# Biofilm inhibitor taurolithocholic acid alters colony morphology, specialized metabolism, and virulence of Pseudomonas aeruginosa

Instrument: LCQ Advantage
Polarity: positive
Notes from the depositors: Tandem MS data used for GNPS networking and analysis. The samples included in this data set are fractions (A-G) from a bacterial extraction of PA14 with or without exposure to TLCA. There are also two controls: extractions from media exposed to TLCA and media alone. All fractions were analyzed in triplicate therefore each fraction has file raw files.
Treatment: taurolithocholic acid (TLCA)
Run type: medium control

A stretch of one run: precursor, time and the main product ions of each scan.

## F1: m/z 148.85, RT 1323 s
m/z | rel. int.
73.64 | 1.7
85.71 | 25.2
100.04 | 1.7
100.68 | 14.0
103.88 | 2.8
106.29 | 2.6
107.76 | 1.0
116.50 | 1.4
120.81 | 3.9
121.91 | 6.0
148.93 | 100.0

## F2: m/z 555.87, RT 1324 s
m/z | rel. int.
293.80 | 19.7
296.65 | 6.6
326.25 | 44.5
326.85 | 20.4
345.21 | 26.0
346.28 | 13.6
439.88 | 17.3
447.14 | 22.8
456.47 | 74.8
524.05 | 70.7
524.83 | 14.4
556.19 | 100.0

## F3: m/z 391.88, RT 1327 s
m/z | rel. int.
111.89 | 2.4
112.63 | 4.2
148.90 | 69.4
162.94 | 6.8
166.62 | 44.1
180.72 | 4.8
259.64 | 8.3
260.44 | 44.7
278.62 | 100.0

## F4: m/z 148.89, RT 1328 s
m/z | rel. int.
72.59 | 1.4
85.74 | 27.0
99.95 | 2.7
100.66 | 8.0
106.92 | 1.0
107.72 | 1.2
108.78 | 2.2
119.58 | 1.6
120.86 | 0.7
122.11 | 1.0
129.70 | 3.0
130.71 | 3.8
131.88 | 2.1
132.72 | 1.7
135.04 | 1.2
148.89 | 100.0

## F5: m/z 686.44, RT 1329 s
m/z | rel. int.
266.76 | 2.2
284.88 | 4.3
285.50 | 2.3
286.78 | 2.3
299.54 | 3.6
300.49 | 3.5
354.79 | 11.1
355.81 | 4.9
356.75 | 10.5
357.89 | 5.7
358.53 | 15.3
359.54 | 17.8
360.48 | 18.2
372.47 | 6.5
373.50 | 8.6
374.66 | 4.8
385.84 | 3.2
414.89 | 3.7
428.73 | 42.6
429.72 | 44.2
430.70 | 100.0
445.48 | 2.8
446.78 | 9.4
459.10 | 2.0
459.90 | 4.8
460.63 | 3.4
461.52 | 7.8
462.42 | 18.5
522.23 | 3.0
564.67 | 3.2
652.64 | 2.4
669.67 | 2.4

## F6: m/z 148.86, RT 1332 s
m/z | rel. int.
85.79 | 22.3
99.75 | 7.1
100.71 | 5.0
101.73 | 1.5
116.64 | 1.3
119.88 | 2.3
120.77 | 1.4
121.77 | 6.0
131.90 | 2.2
132.76 | 3.4
134.51 | 1.8
148.85 | 100.0

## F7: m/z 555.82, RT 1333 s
m/z | rel. int.
170.90 | 30.2
325.95 | 96.2
390.94 | 100.0
438.62 | 55.2
442.21 | 17.6
500.04 | 47.3
508.49 | 37.8
517.61 | 18.1
526.82 | 46.1
537.01 | 22.5

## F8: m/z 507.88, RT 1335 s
m/z | rel. int.
254.35 | 9.2
283.93 | 8.0
314.63 | 5.8
325.83 | 12.3
337.55 | 40.8
346.61 | 23.3
350.32 | 8.5
362.13 | 9.0
363.09 | 3.0
392.12 | 52.1
394.53 | 5.8
395.54 | 20.8
419.80 | 11.5
427.41 | 15.8
435.57 | 26.5
442.57 | 6.3
444.32 | 11.7
450.90 | 6.3
473.20 | 13.6
476.19 | 13.6
489.13 | 34.8
491.59 | 9.7
506.35 | 6.2
507.63 | 25.6
508.24 | 100.0

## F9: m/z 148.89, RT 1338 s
m/z | rel. int.
85.78 | 41.5
100.03 | 5.6
100.71 | 14.6
101.73 | 1.5
104.91 | 3.3
109.96 | 2.2
120.52 | 2.5
121.75 | 13.8
123.08 | 1.3
129.42 | 1.1
130.79 | 2.4
132.81 | 3.5
134.89 | 1.6
148.87 | 100.0

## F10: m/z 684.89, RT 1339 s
m/z | rel. int.
298.48 | 3.1
354.80 | 11.3
358.35 | 16.3
359.49 | 2.9
372.62 | 4.6
386.01 | 3.3
387.00 | 2.2
428.74 | 100.0
429.79 | 17.5
444.73 | 4.1
459.85 | 6.2
460.57 | 10.2
666.68 | 2.5

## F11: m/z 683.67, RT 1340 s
m/z | rel. int.
294.20 | 6.7
298.20 | 23.4
325.33 | 7.4
342.44 | 12.0
354.70 | 43.1
358.41 | 23.4
386.41 | 5.3
428.72 | 100.0
443.41 | 15.5
444.75 | 11.0
460.43 | 21.4
488.14 | 25.0
652.18 | 3.3
683.92 | 19.2

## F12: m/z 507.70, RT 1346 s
m/z | rel. int.
194.92 | 23.1
212.65 | 17.8
282.46 | 28.7
298.83 | 72.2
335.10 | 47.4
337.35 | 86.7
351.35 | 100.0
352.62 | 20.0
377.83 | 61.2
391.89 | 60.1
394.91 | 88.0
418.88 | 57.7
456.09 | 57.9
468.95 | 9.9
489.23 | 38.0
498.13 | 11.9

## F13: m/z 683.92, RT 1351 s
m/z | rel. int.
238.40 | 2.2
298.55 | 2.1
342.03 | 2.3
354.76 | 11.4
356.93 | 2.9
358.33 | 29.6
372.36 | 8.5
385.88 | 2.2
386.56 | 2.3
389.92 | 2.2
428.71 | 100.0
444.69 | 3.3
458.95 | 2.7
460.25 | 18.0
488.97 | 2.3
683.87 | 3.8

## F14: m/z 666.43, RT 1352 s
m/z | rel. int.
242.77 | 6.6
299.27 | 10.3
322.84 | 37.8
507.64 | 9.8
508.68 | 19.4
524.37 | 7.2
547.43 | 19.5
550.90 | 49.3
554.05 | 39.7
560.27 | 27.3
567.98 | 20.9
612.30 | 18.9
616.00 | 23.7
642.72 | 28.1
666.03 | 100.0

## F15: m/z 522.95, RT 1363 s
m/z | rel. int.
169.57 | 3.9
242.73 | 2.5
262.76 | 4.1
278.65 | 8.8
297.74 | 5.4
298.46 | 3.5
299.74 | 3.3
301.35 | 5.3
339.45 | 4.1
363.49 | 3.2
365.51 | 4.2
366.48 | 7.5
390.78 | 30.2
391.79 | 27.9
395.43 | 8.9
396.68 | 4.2
404.71 | 2.4
407.53 | 9.7
408.87 | 4.6
409.66 | 100.0
410.63 | 47.9
412.83 | 6.6
419.13 | 2.6
424.24 | 3.8
440.45 | 4.8
479.96 | 5.7
504.83 | 3.6
506.89 | 4.0
521.24 | 2.2
522.66 | 4.3
523.28 | 20.8

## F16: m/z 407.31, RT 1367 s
m/z | rel. int.
120.80 | 5.7
148.91 | 42.8
162.99 | 4.8
164.65 | 4.4
165.66 | 2.3
166.72 | 27.5
182.65 | 12.1
240.69 | 4.9
241.81 | 7.7
260.04 | 4.4
264.91 | 12.5
276.42 | 11.2
278.66 | 54.8
292.02 | 19.1
294.50 | 2.3
314.98 | 6.3
316.77 | 7.9
318.55 | 4.1
319.36 | 3.6
325.37 | 14.1
333.01 | 6.5
344.52 | 15.7
348.33 | 7.2
350.29 | 2.6
351.08 | 7.4
354.86 | 3.0
360.72 | 2.6
362.10 | 9.0
364.81 | 4.3
368.48 | 15.7
372.70 | 10.4
378.70 | 5.8
380.31 | 4.9
388.86 | 31.2
389.88 | 10.1
407.13 | 100.0

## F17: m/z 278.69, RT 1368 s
m/z | rel. int.
113.75 | 2.7
148.83 | 41.3
166.61 | 93.9
180.53 | 11.6
204.63 | 10.9
208.47 | 6.0
214.74 | 2.1
222.53 | 2.1
230.84 | 6.2
236.89 | 2.1
243.07 | 2.8
245.63 | 2.1
258.29 | 4.9
259.60 | 4.0
260.69 | 13.8
262.19 | 2.0
278.91 | 100.0

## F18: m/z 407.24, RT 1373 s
m/z | rel. int.
126.89 | 7.2
143.90 | 4.5
144.90 | 2.1
148.65 | 24.3
156.38 | 6.2
162.85 | 5.7
164.88 | 8.7
166.66 | 20.0
176.23 | 6.3
187.32 | 2.2
196.84 | 2.4
212.02 | 6.2
216.89 | 2.2
228.38 | 2.9
247.69 | 5.2
261.14 | 2.5
277.88 | 2.7
278.67 | 64.1
280.57 | 6.5
291.65 | 4.4
293.19 | 4.9
294.47 | 13.9
295.07 | 2.6
309.64 | 13.4
340.11 | 5.0
345.85 | 7.0
347.60 | 13.5
348.57 | 10.4
350.70 | 3.3
358.73 | 4.2
365.41 | 8.6
387.92 | 6.2
388.99 | 31.5
389.69 | 21.4
391.67 | 6.1
407.06 | 100.0

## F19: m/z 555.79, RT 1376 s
m/z | rel. int.
302.00 | 11.0
326.08 | 38.9
360.83 | 2.9
367.05 | 22.8
430.95 | 14.6
437.22 | 1.9
442.32 | 15.2
443.83 | 4.7
465.86 | 14.9
494.86 | 5.7
498.23 | 10.0
555.42 | 20.8
556.18 | 100.0

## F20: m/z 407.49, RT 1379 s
m/z | rel. int.
126.72 | 19.7
148.73 | 36.2
157.89 | 6.9
163.96 | 5.2
164.84 | 11.9
166.63 | 48.4
183.82 | 9.6
191.03 | 15.1
209.27 | 40.0
213.68 | 17.4
215.08 | 6.6
226.82 | 12.9
230.70 | 7.7
240.94 | 8.2
260.26 | 29.5
262.04 | 14.2
265.31 | 7.8
276.41 | 12.5
278.12 | 20.9
278.76 | 100.0
279.91 | 8.4
294.26 | 32.8
310.55 | 10.1
322.21 | 10.7
336.23 | 52.7
344.62 | 17.3
347.17 | 30.1
348.71 | 6.9
365.99 | 14.8
371.78 | 13.2
375.12 | 11.5
376.34 | 6.0
388.97 | 37.6
389.88 | 9.8
405.66 | 73.2
407.56 | 82.6

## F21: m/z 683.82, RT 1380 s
m/z | rel. int.
208.90 | 10.7
238.35 | 3.0
294.60 | 3.9
298.82 | 2.7
316.35 | 4.9
325.89 | 5.1
354.96 | 6.7
358.44 | 61.0
372.29 | 12.5
389.00 | 5.7
392.12 | 5.6
399.46 | 8.6
422.01 | 6.0
428.77 | 100.0
439.44 | 5.9
444.55 | 9.2
458.77 | 12.3
460.41 | 20.6
514.23 | 2.7
559.62 | 9.1
639.85 | 4.6

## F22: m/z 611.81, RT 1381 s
m/z | rel. int.
266.24 | 7.4
297.84 | 11.7
298.69 | 16.2
299.52 | 5.8
312.37 | 12.9
316.29 | 3.2
354.81 | 100.0
355.76 | 85.4
356.82 | 22.0
370.67 | 15.0
371.84 | 6.9
372.96 | 4.3
386.12 | 39.0
387.41 | 34.5
388.32 | 16.8
416.04 | 7.4
521.00 | 3.3
577.32 | 16.5
593.67 | 20.4
594.44 | 9.0
595.41 | 3.5
610.00 | 7.6
611.91 | 7.8

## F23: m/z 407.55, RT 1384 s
m/z | rel. int.
128.76 | 23.6
148.91 | 68.0
166.61 | 62.8
182.64 | 5.9
195.75 | 5.5
221.83 | 58.0
227.01 | 8.6
240.60 | 72.9
242.66 | 30.6
252.06 | 12.9
257.00 | 30.4
260.05 | 15.1
260.75 | 12.2
276.63 | 38.8
278.44 | 100.0
279.59 | 16.5
288.57 | 26.7
292.67 | 7.5
295.14 | 20.5
305.98 | 15.2
306.66 | 13.4
320.68 | 28.9
333.80 | 18.3
337.20 | 16.9
339.07 | 31.1
341.80 | 9.0
348.55 | 7.1
351.02 | 20.0
357.84 | 12.8
364.07 | 25.2
375.77 | 25.2
379.51 | 9.5
380.23 | 6.0
388.77 | 22.9
389.76 | 50.6
392.53 | 40.5

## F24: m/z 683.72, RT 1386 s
m/z | rel. int.
238.24 | 40.5
356.69 | 7.0
357.76 | 17.3
358.40 | 49.2
390.42 | 10.1
402.88 | 10.0
428.48 | 100.0
460.31 | 47.1
488.73 | 40.4
507.40 | 35.3
683.62 | 24.0

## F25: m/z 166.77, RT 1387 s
m/z | rel. int.
83.96 | 1.7
86.89 | 3.0
119.86 | 66.4
120.85 | 39.3
138.63 | 7.9
147.95 | 1.6
148.79 | 44.8
162.89 | 5.6
165.02 | 18.9
166.84 | 100.0

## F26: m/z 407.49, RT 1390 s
m/z | rel. int.
128.82 | 38.6
148.87 | 53.1
164.78 | 38.0
166.52 | 100.0
167.64 | 7.6
185.16 | 4.6
197.74 | 14.1
206.82 | 11.3
233.58 | 4.5
258.31 | 17.1
260.38 | 30.3
265.15 | 16.3
270.20 | 13.1
275.79 | 8.3
276.71 | 46.9
278.79 | 97.1
286.86 | 16.8
289.86 | 9.4
292.78 | 7.8
294.85 | 31.7
304.81 | 8.3
325.73 | 31.7
328.14 | 6.7
335.04 | 20.3
350.02 | 15.4
363.77 | 20.6
379.15 | 9.3
381.48 | 26.3
388.86 | 91.4
390.99 | 30.7
392.96 | 33.0

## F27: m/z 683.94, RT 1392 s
m/z | rel. int.
268.76 | 3.3
282.78 | 3.5
284.68 | 7.0
298.33 | 3.9
312.96 | 4.2
325.18 | 4.1
342.55 | 3.0
354.73 | 7.5
358.38 | 39.1
370.82 | 9.1
371.74 | 6.4
372.62 | 7.1
386.29 | 15.1
418.34 | 2.9
428.76 | 100.0
444.33 | 3.0
460.15 | 35.9
665.67 | 2.3
683.71 | 12.3

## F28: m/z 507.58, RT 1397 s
m/z | rel. int.
230.51 | 11.7
244.72 | 15.2
260.33 | 5.1
263.72 | 8.0
267.05 | 19.8
315.40 | 9.2
337.62 | 45.5
351.47 | 10.0
374.26 | 25.8
382.77 | 5.6
383.69 | 20.5
391.69 | 100.0
394.74 | 14.9
395.82 | 16.3
397.90 | 23.6
399.12 | 8.3
419.25 | 16.1
429.80 | 11.0
434.36 | 14.8
443.97 | 7.7
470.85 | 5.4
478.62 | 17.5
488.98 | 55.1

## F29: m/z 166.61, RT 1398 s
m/z | rel. int.
119.84 | 100.0
120.84 | 26.7
148.77 | 55.1
163.05 | 2.0
164.96 | 3.3
166.87 | 68.5

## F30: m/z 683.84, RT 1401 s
m/z | rel. int.
284.65 | 5.7
298.51 | 6.2
341.85 | 2.6
354.85 | 13.5
357.57 | 2.3
358.46 | 45.9
372.37 | 7.6
386.50 | 4.5
390.11 | 2.9
412.50 | 2.2
428.75 | 100.0
444.82 | 6.7
446.15 | 3.8
459.75 | 2.5
460.52 | 18.1
684.04 | 5.2

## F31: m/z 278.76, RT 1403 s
m/z | rel. int.
137.71 | 5.0
148.81 | 28.9
162.77 | 3.0
165.70 | 3.9
166.62 | 100.0
174.76 | 2.1
193.51 | 4.0
204.52 | 14.5
205.91 | 4.4
234.76 | 2.6
236.88 | 2.7
250.93 | 4.9
260.94 | 10.6
262.03 | 9.3
277.12 | 2.8
278.97 | 48.6

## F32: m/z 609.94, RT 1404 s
m/z | rel. int.
238.37 | 6.7
284.56 | 10.7
298.55 | 7.9
354.74 | 100.0
370.71 | 12.3
372.32 | 9.0
385.25 | 2.3
385.93 | 8.9
386.54 | 29.8
563.20 | 2.4
576.78 | 4.6
593.07 | 5.0
609.76 | 4.7

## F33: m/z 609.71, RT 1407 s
m/z | rel. int.
236.55 | 36.4
238.75 | 6.7
298.54 | 15.4
315.88 | 15.9
354.80 | 100.0
367.01 | 5.9
386.20 | 99.6
402.74 | 20.1
417.49 | 33.8
448.90 | 8.4
488.27 | 8.5
494.85 | 6.0
497.81 | 30.8
563.64 | 14.4
576.58 | 13.6
609.97 | 31.9

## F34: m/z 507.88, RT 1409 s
m/z | rel. int.
210.74 | 12.3
237.01 | 14.3
256.02 | 26.8
268.65 | 8.2
270.90 | 17.1
282.56 | 17.6
286.85 | 16.9
308.86 | 9.9
318.33 | 10.2
367.76 | 21.8
391.10 | 31.4
392.06 | 61.6
432.82 | 17.3
442.78 | 3.4
463.25 | 11.4
470.95 | 24.6
475.11 | 9.8
507.99 | 100.0

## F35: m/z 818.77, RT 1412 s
m/z | rel. int.
394.76 | 100.0
487.91 | 48.0
506.13 | 93.8
509.02 | 22.3
562.80 | 34.6
603.08 | 81.0
657.83 | 51.0
680.97 | 48.2
690.85 | 21.5
802.09 | 27.6
817.02 | 21.7

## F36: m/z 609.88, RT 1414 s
m/z | rel. int.
238.31 | 2.9
268.88 | 3.9
284.57 | 15.3
297.55 | 4.0
298.54 | 15.2
312.69 | 6.8
315.96 | 6.1
354.74 | 100.0
370.78 | 5.0
372.41 | 12.3
386.31 | 38.6
402.76 | 2.4
576.61 | 3.8

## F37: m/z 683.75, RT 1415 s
m/z | rel. int.
321.91 | 17.9
325.12 | 11.9
330.89 | 16.4
340.72 | 13.8
354.53 | 17.0
356.34 | 11.3
358.40 | 77.2
372.51 | 7.7
428.82 | 100.0
460.80 | 27.4
519.58 | 7.0

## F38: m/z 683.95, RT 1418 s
m/z | rel. int.
224.78 | 2.1
284.78 | 4.8
298.66 | 3.9
316.36 | 3.0
354.66 | 12.5
357.83 | 6.8
358.48 | 38.3
370.73 | 4.2
372.04 | 4.0
372.70 | 9.2
385.94 | 4.6
428.75 | 100.0
459.78 | 6.2
460.50 | 14.7
683.92 | 3.5

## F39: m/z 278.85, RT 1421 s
m/z | rel. int.
112.42 | 7.7
138.93 | 5.2
147.17 | 2.0
148.82 | 31.3
162.92 | 2.5
166.62 | 100.0
180.54 | 8.4
204.51 | 5.8
209.95 | 3.2
242.84 | 5.0
261.06 | 5.9
278.95 | 64.2

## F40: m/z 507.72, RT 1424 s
m/z | rel. int.
146.70 | 34.3
189.03 | 9.5
224.80 | 15.0
230.76 | 21.2
270.91 | 13.0
323.62 | 19.1
350.60 | 13.8
389.99 | 46.3
390.95 | 21.6
391.69 | 100.0
393.82 | 14.1
395.33 | 35.5
420.80 | 50.1
430.79 | 14.3
487.99 | 11.5
489.82 | 28.0
